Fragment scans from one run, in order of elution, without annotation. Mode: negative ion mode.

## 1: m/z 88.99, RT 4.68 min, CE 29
# m/z  RA
70.90  1
74.95  1
88.78  100

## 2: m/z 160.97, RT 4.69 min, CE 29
# m/z  RA
58.71  15
70.90  7
72.77  55
80.85  5
82.88  12
84.83  10
86.93  4
87.81  3
88.70  31
96.81  38
98.98  14
100.79  57
102.83  7
112.85  62
114.85  20
116.84  89
124.85  9
128.99  5
129.95  3
130.95  100
132.42  21
133.02  90
140.79  5
142.05  4
142.83  23
160.96  17

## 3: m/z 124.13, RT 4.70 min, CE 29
# m/z  RA
58.47  4
59.74  5
61.73  93
79.23  38
79.86  40
80.84  4
90.75  12
91.68  8
92.89  7
94.72  3
96.14  3
96.83  12
103.99  21
104.77  27
105.72  8
123.74  100

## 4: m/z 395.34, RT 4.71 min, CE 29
# m/z  RA
221.09  4
315.26  100
316.36  21

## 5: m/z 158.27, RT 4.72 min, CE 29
# m/z  RA
112.90  1
114.86  3
128.91  1
139.03  1
157.95  100

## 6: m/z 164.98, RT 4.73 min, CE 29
# m/z  RA
59.71  8
60.93  7
73.81  16
74.83  17
75.92  5
83.62  5
84.84  5
86.82  11
92.94  26
99.80  6
100.78  20
101.79  18
102.89  10
114.78  5
117.91  11
118.93  14
120.94  29
132.95  33
134.03  9
135.28  9
135.95  26
137.02  74
137.93  5
146.92  100
147.97  8
148.94  58
149.94  7
164.91  43

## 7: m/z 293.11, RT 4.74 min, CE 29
# m/z  RA
221.17  33
236.03  100

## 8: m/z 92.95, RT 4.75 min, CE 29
# m/z  RA
72.06  1
72.91  1
74.00  1
92.83  100

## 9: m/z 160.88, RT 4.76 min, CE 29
# m/z  RA
58.80  15
70.71  16
72.76  50
82.83  12
84.89  17
86.87  13
88.78  34
96.78  36
98.08  4
98.86  14
100.74  52
102.93  4
112.78  28
114.76  23
115.68  5
116.81  63
117.77  5
124.67  8
128.79  8
129.80  8
130.84  100
132.85  87
140.88  3
141.94  6
142.71  17
160.96  28

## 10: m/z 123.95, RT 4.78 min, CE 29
# m/z  RA
59.77  4
61.75  67
76.70  6
78.96  11
79.74  47
80.88  2
90.88  13
91.90  12
92.87  3
103.90  5
104.85  27
105.82  4
107.91  2
123.84  100

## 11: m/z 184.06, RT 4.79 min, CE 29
# m/z  RA
68.90  12
72.85  6
88.25  7
88.87  82
89.74  12
90.69  14
91.81  17
109.81  9
114.87  11
115.93  12
119.86  10
120.86  21
122.98  13
123.87  18
124.86  6
130.03  6
133.26  15
138.91  36
139.79  25
140.93  20
145.07  10
146.01  30
147.05  26
154.85  33
155.84  6
163.91  13
165.02  78
165.92  100

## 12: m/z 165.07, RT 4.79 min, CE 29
# m/z  RA
73.70  19
74.73  29
75.93  11
83.87  7
86.83  11
90.91  9
92.88  25
99.91  9
100.84  29
101.95  21
102.89  9
104.87  6
118.00  10
118.78  11
119.85  11
120.89  45
132.01  10
132.90  33
133.96  11
135.87  30
136.82  100
137.85  8
146.28  15
146.93  94
148.17  17
148.78  68
149.95  12
164.86  42

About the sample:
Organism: Nicotiana tabacum
Preparation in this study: Lyophilized leaf (6 mg) extracted in methanol with recovery standards on a MicroLab STAR system; split for LC and GC. LC-MS on Thermo LTQ in positive and negative ion modes.
Run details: strain: White Burley; material: leaf; method: LC-MS negative ion mode, Thermo LTQ
Data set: M-CMV infected Nicotiana tabacum
